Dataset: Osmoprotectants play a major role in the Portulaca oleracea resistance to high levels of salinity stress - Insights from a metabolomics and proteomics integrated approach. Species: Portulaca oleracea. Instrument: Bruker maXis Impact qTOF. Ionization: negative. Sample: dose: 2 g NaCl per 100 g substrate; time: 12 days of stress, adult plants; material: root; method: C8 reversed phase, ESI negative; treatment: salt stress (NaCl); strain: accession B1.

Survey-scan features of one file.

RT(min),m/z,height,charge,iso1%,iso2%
0.08,384.9,6.2e4,-,-,-
0.08,724.9,1.7e4,-,-,-
0.08,792.9,1.6e4,-,-,-
0.08,589.9,2.7e3,-,-,-
0.08,520.9,4.1e4,1,6,2
0.08,114.0,1.5e3,-,-,-
0.09,207.0,2.4e3,-,-,-
0.09,325.2,7.9e2,-,-,-
0.09,384.9,6.2e4,1,5,2
0.09,793.4,1.5e3,-,-,-
0.09,590.9,9.3e2,-,-,-
0.10,316.9,1.0e5,1,4,1
0.10,113.0,8.8e4,-,-,-
0.10,249.0,7.9e4,1,4,-
0.10,452.9,5.5e4,1,5,2
0.10,520.9,4.9e4,-,-,-
0.10,181.0,1.9e4,1,4,-
0.10,827.4,2.0e3,-,-,-
0.10,963.3,1.4e3,-,-,-
0.10,588.9,4.3e4,-,-,-
0.10,656.9,2.4e4,-,-,-
0.10,928.8,1.1e4,1,13,-
0.10,996.8,7.3e3,1,14,-
0.10,894.8,6.2e3,1,17,-
0.10,826.9,5.9e3,1,20,-
0.10,962.8,4.1e3,1,23,-
0.10,758.9,3.1e3,-,-,-
0.10,895.3,1.9e3,-,-,-
0.10,929.3,1.6e3,-,-,-
0.10,861.3,1.6e3,-,-,-
0.10,794.9,1.0e3,-,-,-
0.10,759.4,8.3e2,-,-,-
0.11,792.9,2.2e4,-,-,-
0.11,724.9,1.9e4,1,10,-
0.11,860.8,1.5e4,-,-,-
0.16,97.0,1.0e3,-,-,-
0.18,235.9,7.5e2,-,-,-
0.70,235.9,1.4e3,-,-,-
0.74,388.9,7.9e3,1,31,16
0.74,116.0,1.5e3,-,-,-
0.74,277.0,1.4e3,-,-,-
0.75,273.0,6.7e4,1,28,26
0.75,502.9,1.3e4,1,32,24
0.75,387.9,7.6e3,-,-,-
0.75,614.9,4.4e3,1,64,-
0.75,117.0,1.4e3,-,-,-
0.75,730.9,1.4e3,1,69,-
0.75,728.9,1.1e3,-,-,-
0.75,958.8,7.8e2,-,-,-
0.75,386.9,1.7e4,-,-,-
0.75,159.0,1.7e4,1,14,13
0.75,500.9,1.7e4,1,54,-
0.75,616.9,3.7e3,1,54,-
0.75,131.0,3.2e3,-,-,-
0.75,618.9,1.4e3,-,-,-
0.75,303.9,1.4e3,-,-,-
0.75,729.9,1.2e3,-,-,-
0.75,844.9,8.8e2,1,84,-
0.76,115.0,8.9e3,-,-,-
0.76,531.9,9.2e2,-,-,-
0.80,227.0,4.3e3,-,-,-
0.80,295.0,3.4e3,-,-,-
0.80,362.9,3.1e3,-,-,-
0.80,378.9,1.4e3,-,-,-
0.82,520.9,2.1e3,-,-,-
0.82,384.9,7.3e3,-,-,-
0.82,672.9,1.3e3,-,-,-
0.82,740.8,9.2e2,-,-,-
0.82,908.8,6.2e2,-,-,-
0.83,316.9,2.1e4,1,5,-
0.83,400.9,8.4e3,-,-,-
0.83,452.9,4.2e3,-,-,-
0.83,620.8,3.4e3,-,-,-
0.83,604.9,2.7e3,-,-,-
0.83,688.8,1.9e3,-,-,-
0.83,788.8,1.6e3,-,-,-
0.83,756.8,1.6e3,-,-,-
0.83,840.8,1.4e3,-,-,-
0.83,824.8,1.1e3,-,-,-
0.83,588.9,1.0e3,-,-,-
0.84,181.0,7.6e3,-,-,-
0.84,468.9,7.0e3,-,-,-
0.84,552.9,5.1e3,-,-,-
0.84,470.9,7.4e2,-,-,-
0.84,992.7,7.0e2,-,-,-
0.84,350.9,6.4e2,-,-,-
0.84,622.8,6.2e2,-,-,-
0.84,940.7,6.1e2,-,-,-
0.84,113.0,3.6e4,-,-,-
0.84,249.0,3.0e4,1,4,-
0.84,332.9,1.3e4,-,-,-
0.84,536.9,5.3e3,-,-,-
0.84,484.9,5.2e3,-,-,-
0.84,636.8,2.2e3,-,-,-
0.84,129.0,2.1e3,-,-,-
0.84,704.8,2.1e3,-,-,-
0.84,720.8,1.4e3,-,-,-
0.84,924.7,1.1e3,-,-,-
0.84,872.7,9.6e2,-,-,-
0.84,584.8,9.0e2,-,-,-
0.84,364.9,7.2e2,-,-,-
0.84,516.8,5.7e2,-,-,-
0.85,264.9,8.9e3,-,-,-
0.85,348.9,4.2e3,-,-,-
0.85,500.8,2.2e3,-,-,-
0.85,280.9,2.0e3,-,-,-
0.85,772.8,1.6e3,-,-,-
0.85,856.8,1.1e3,-,-,-
0.85,334.9,9.0e2,-,-,-
0.85,486.9,8.2e2,-,-,-
0.85,402.9,7.0e2,-,-,-
0.85,418.9,6.8e2,-,-,-
0.85,416.9,4.3e3,-,-,-
0.85,568.8,2.4e3,-,-,-
0.85,432.9,1.3e3,-,-,-
0.85,207.0,9.4e2,-,-,-
0.85,804.7,8.6e2,-,-,-
0.85,570.8,6.5e2,-,-,-
0.86,196.9,1.6e3,-,-,-
0.86,652.8,1.1e3,-,-,-
0.86,114.0,9.6e2,-,-,-
0.89,172.0,1.7e3,-,-,-
0.90,131.0,2.6e3,-,-,-
0.90,225.1,1.9e3,-,-,-
0.90,179.1,1.4e3,-,-,-
0.90,104.0,4.7e3,-,-,-
0.90,341.1,9.8e2,-,-,-
0.91,132.0,1.1e4,-,-,-
0.91,88.0,3.0e3,-,-,-
0.92,333.1,7.4e3,1,11,-
0.92,216.9,2.2e3,-,-,-
0.92,230.0,1.6e3,-,-,-
0.92,439.1,1.2e3,-,-,-
0.92,79.0,3.8e4,-,-,-
0.92,314.9,1.8e3,-,-,-
0.92,259.0,1.7e3,-,-,-
0.92,330.9,8.6e2,-,-,-
0.93,97.0,6.6e4,-,-,-
0.93,194.9,1.1e4,-,-,-
0.93,292.9,6.6e3,-,-,-
0.93,176.9,3.3e3,-,-,-
0.93,412.9,1.0e3,-,-,-
0.94,243.0,2.3e3,-,-,-
0.94,99.0,2.1e3,-,-,-
0.94,390.9,2.1e3,-,-,-
0.94,127.1,2.1e3,-,-,-
0.94,488.9,1.0e3,-,-,-
0.94,431.0,7.6e2,-,-,-
0.94,128.0,1.2e3,-,-,-
0.94,133.0,8.2e2,-,-,-
0.94,357.0,8.0e2,-,-,-
0.95,145.1,1.5e4,-,-,-
0.95,452.0,1.1e3,-,-,-
0.96,354.1,1.9e3,-,-,-
0.96,242.1,1.8e3,-,-,-
0.96,102.1,6.6e2,-,-,-
0.97,187.0,7.5e3,-,-,-
0.97,146.0,2.8e3,-,-,-
0.98,346.1,1.8e3,-,-,-
0.99,89.0,9.7e4,1,1,-
0.99,195.1,1.9e3,-,-,-
0.99,103.9,1.1e3,-,-,-
0.99,133.0,8.8e2,-,-,-
1.00,87.9,4.0e3,-,-,-
1.00,291.1,1.0e3,-,-,-
1.00,289.0,8.1e2,-,-,-
1.00,277.0,6.8e2,-,-,-
1.01,231.9,3.2e3,-,-,-
1.01,307.0,7.8e2,-,-,-
1.01,209.0,3.5e3,-,-,-
1.01,187.9,1.8e3,-,-,-
1.02,87.9,4.0e3,-,-,-
1.02,245.0,2.2e3,-,-,-
1.02,371.1,1.4e3,-,-,-
1.02,237.1,1.4e3,-,-,-
1.02,165.0,1.4e3,-,-,-
1.02,191.0,8.8e2,-,-,-
1.05,223.0,1.5e3,-,-,-
1.06,255.0,9.2e2,-,-,-
1.07,157.0,2.3e3,-,-,-
1.07,355.1,5.7e2,-,-,-
1.09,247.0,1.3e3,-,-,-
1.09,387.1,6.6e2,-,-,-
1.10,168.1,8.4e2,-,-,-
1.12,185.0,1.2e3,-,-,-
1.12,114.1,2.0e3,-,-,-
1.16,267.1,7.5e3,-,-,-
1.17,253.1,8.6e2,-,-,-
1.17,274.1,1.5e3,-,-,-
1.17,565.0,1.5e3,-,-,-
1.18,179.1,1.5e4,1,5,-
1.18,521.2,3.8e3,-,-,-
1.18,439.1,4.9e3,1,15,-
1.18,432.1,2.4e3,1,29,-
1.19,781.2,9.2e2,-,-,-
1.20,341.1,2.7e5,1,10,2
1.20,387.1,9.5e4,1,10,2
1.20,683.2,8.8e4,1,20,5
1.20,729.2,7.2e3,1,21,-
1.20,773.2,1.0e3,-,-,-
1.20,431.1,1.9e4,-,-,-
1.20,732.2,1.1e3,-,-,-
1.21,719.2,9.6e2,-,-,-
1.21,491.2,9.1e2,-,-,-
1.22,379.1,1.2e3,-,-,-
1.23,113.0,7.5e2,-,-,-
1.24,149.0,9.0e2,-,-,-
1.33,729.2,1.2e3,-,-,-
1.34,484.0,1.4e3,-,-,-
1.35,683.2,1.2e4,1,22,8
1.35,377.1,3.0e3,-,-,-
1.35,719.2,8.1e2,-,-,-
1.39,475.1,1.3e3,-,-,-
1.45,133.0,2.8e4,1,5,-
1.45,115.0,9.5e3,1,8,-
1.46,289.0,1.2e3,-,-,-
1.46,89.0,1.2e3,-,-,-
1.49,173.0,1.0e3,-,-,-
1.51,191.0,3.6e3,-,-,-
1.60,281.1,1.3e3,-,-,-
1.61,89.0,9.0e2,-,-,-
1.67,503.2,1.0e3,-,-,-
1.67,549.2,1.9e3,-,-,-
1.85,89.0,8.2e2,-,-,-
1.97,148.0,8.8e2,-,-,-
2.50,405.0,3.7e3,-,-,-
2.52,147.0,5.4e2,-,-,-
2.52,437.0,1.1e3,-,-,-
2.55,436.0,3.7e3,-,-,-
2.55,191.0,1.1e5,1,5,1
2.55,111.0,3.5e4,1,5,-
2.55,87.0,6.7e3,-,-,-
2.55,173.0,4.8e3,-,-,-
2.55,129.0,3.9e3,-,-,-
2.55,383.0,1.3e3,-,-,-
2.56,85.0,4.6e3,-,-,-
2.57,131.0,1.5e3,-,-,-
2.58,421.0,1.0e3,-,-,-
2.58,406.0,6.7e2,-,-,-
2.65,152.1,9.6e2,-,-,-
2.69,417.0,6.0e2,-,-,-
2.75,203.0,1.5e4,1,6,-
2.75,97.0,5.6e2,-,-,-
2.80,225.0,8.0e2,-,-,-
2.81,128.0,3.8e3,-,-,-
2.92,97.0,5.2e2,-,-,-
3.34,130.1,1.1e3,-,-,-
3.49,97.0,7.0e2,-,-,-
3.60,97.0,6.1e2,-,-,-
3.62,130.1,1.1e3,-,-,-
3.64,166.1,8.0e2,-,-,-
3.65,97.0,5.4e2,-,-,-
3.74,113.0,6.4e2,-,-,-
3.97,180.1,2.4e3,-,-,-
4.07,97.0,6.1e2,-,-,-
4.32,150.1,1.8e3,-,-,-
4.33,182.1,1.8e3,-,-,-
4.55,97.0,7.1e2,-,-,-
5.58,113.0,8.4e2,-,-,-
5.68,379.0,6.4e2,-,-,-
5.71,191.0,2.1e3,-,-,-
5.79,375.1,7.3e2,-,-,-
5.90,111.0,7.6e2,-,-,-
5.92,164.1,2.1e3,-,-,-
6.07,113.0,6.6e2,-,-,-
6.14,411.0,7.5e2,-,-,-
6.30,314.1,1.1e3,-,-,-
6.31,113.0,6.7e2,-,-,-
6.34,315.1,7.9e2,-,-,-
6.35,425.0,2.4e3,-,-,-
6.37,218.1,6.7e2,-,-,-
6.39,197.0,1.6e3,-,-,-
6.46,439.1,1.3e3,-,-,-
6.47,153.1,2.8e3,-,-,-
6.53,351.1,1.8e3,-,-,-
6.53,631.2,1.0e3,-,-,-
6.54,315.1,3.1e4,1,12,3
6.55,383.1,1.4e3,-,-,-
6.56,113.0,8.5e2,-,-,-
6.60,315.1,2.0e3,-,-,-
6.68,165.0,5.8e2,-,-,-
6.68,299.1,5.0e2,-,-,-
6.69,153.1,1.5e3,-,-,-
6.70,123.0,6.0e2,-,-,-
6.71,298.1,2.8e3,-,-,-
6.73,209.0,8.6e2,-,-,-
6.75,313.1,3.2e3,1,29,-
6.81,409.2,2.9e3,-,-,-
6.85,113.0,8.5e2,-,-,-
6.86,153.1,1.0e3,-,-,-
6.87,313.1,9.0e2,-,-,-
6.92,271.1,8.0e2,-,-,-
6.93,203.1,1.3e4,1,11,-
6.93,429.2,9.0e2,-,-,-
7.00,285.1,1.0e3,-,-,-
7.01,409.2,1.5e3,-,-,-
7.03,284.1,1.4e4,1,16,-
7.04,270.1,1.7e3,-,-,-
7.23,312.1,1.0e3,-,-,-
7.35,113.0,8.7e2,-,-,-
7.36,357.1,1.0e3,-,-,-
7.38,439.2,8.6e2,-,-,-
7.42,268.1,7.0e2,-,-,-
7.43,407.1,1.7e3,-,-,-
7.47,137.0,1.0e3,-,-,-
7.51,211.1,6.9e2,-,-,-
7.54,416.1,1.4e3,-,-,-
7.54,697.2,8.1e2,-,-,-
7.55,304.1,4.8e3,1,18,-
7.55,207.1,2.0e4,1,8,3
7.55,348.1,1.2e4,1,18,-
7.62,149.0,1.2e3,-,-,-
7.70,355.1,9.2e2,-,-,-
7.80,355.1,1.0e3,-,-,-
7.80,113.0,7.6e2,-,-,-
7.84,165.0,1.7e3,-,-,-
7.85,121.0,1.2e3,-,-,-
7.86,517.2,8.7e2,-,-,-
7.91,431.2,1.9e3,1,31,-
7.95,179.0,1.1e3,-,-,-
8.06,423.1,8.6e2,-,-,-
8.36,371.1,7.8e2,-,-,-
8.66,206.1,2.7e3,-,-,-
8.80,581.2,1.0e3,-,-,-
8.92,521.2,3.1e3,1,29,-
9.03,245.1,1.5e3,-,-,-
9.08,328.1,2.2e3,-,-,-
9.09,310.1,1.1e3,-,-,-
9.24,358.1,1.3e3,-,-,-
9.25,194.0,6.1e2,-,-,-
9.25,162.1,3.2e3,-,-,-
9.25,178.1,1.6e3,-,-,-
9.27,415.2,9.2e2,-,-,-
9.52,359.1,1.1e3,-,-,-
9.63,187.1,1.2e3,-,-,-
9.70,337.1,5.4e2,-,-,-
10.49,241.1,3.8e3,-,-,-
10.62,175.0,7.5e2,-,-,-
10.65,323.1,5.9e2,-,-,-
10.66,337.1,1.3e3,-,-,-
10.70,116.9,5.6e2,-,-,-
10.85,116.9,6.8e2,-,-,-
10.94,297.2,7.3e2,-,-,-
11.19,355.2,8.8e2,-,-,-
11.21,116.9,9.4e2,-,-,-
11.23,235.9,6.0e2,-,-,-
11.29,175.0,5.6e2,-,-,-
11.30,325.2,7.0e2,-,-,-
11.43,175.0,7.0e2,-,-,-
11.51,325.2,6.7e2,-,-,-
11.55,325.2,7.4e2,-,-,-
11.61,242.2,3.1e3,-,-,-
11.61,175.0,7.8e2,-,-,-
11.82,175.0,6.3e2,-,-,-
11.96,175.0,5.8e2,-,-,-
12.10,190.9,7.7e2,-,-,-
12.11,175.0,6.2e2,-,-,-
12.20,175.0,6.0e2,-,-,-
12.25,190.9,7.0e2,-,-,-
12.25,146.9,6.9e2,-,-,-
12.30,89.0,6.5e2,-,-,-
12.36,235.9,8.9e2,-,-,-
12.39,297.2,2.1e3,-,-,-
12.40,175.0,8.3e2,-,-,-
12.51,175.0,6.1e2,-,-,-
12.51,190.9,8.0e2,-,-,-
12.52,146.9,4.9e2,-,-,-
12.63,339.2,6.0e2,-,-,-
12.79,235.9,7.4e2,-,-,-
12.82,175.0,7.1e2,-,-,-
12.86,235.9,7.6e2,-,-,-
12.88,144.9,6.1e2,-,-,-
12.89,190.9,7.4e2,-,-,-
12.96,175.0,7.8e2,-,-,-
12.97,235.9,6.4e2,-,-,-
12.99,146.9,6.9e2,-,-,-
13.15,297.2,7.9e2,-,-,-
13.17,117.9,7.2e2,-,-,-
13.22,312.2,6.0e2,-,-,-
13.23,421.1,8.5e2,-,-,-
13.23,297.2,8.0e2,-,-,-
13.25,277.1,6.8e3,1,17,-
13.25,389.1,2.1e3,-,-,-
13.25,321.1,3.7e4,1,15,3
13.25,461.1,6.0e2,-,-,-
13.32,190.9,6.5e2,-,-,-
13.35,99.9,6.2e2,-,-,-
13.40,312.2,5.5e2,-,-,-
13.58,297.2,7.8e2,-,-,-
13.61,149.0,7.6e2,-,-,-
13.61,389.1,1.7e3,-,-,-
13.62,321.1,2.8e4,1,18,-
13.62,309.2,1.1e3,-,-,-
13.63,277.1,1.4e3,-,-,-
13.68,190.9,6.7e2,-,-,-
13.83,192.9,8.0e2,-,-,-
13.89,297.2,7.0e2,-,-,-
13.93,312.2,3.2e3,-,-,-
13.95,190.9,6.0e2,-,-,-
13.97,311.2,2.1e4,-,-,-
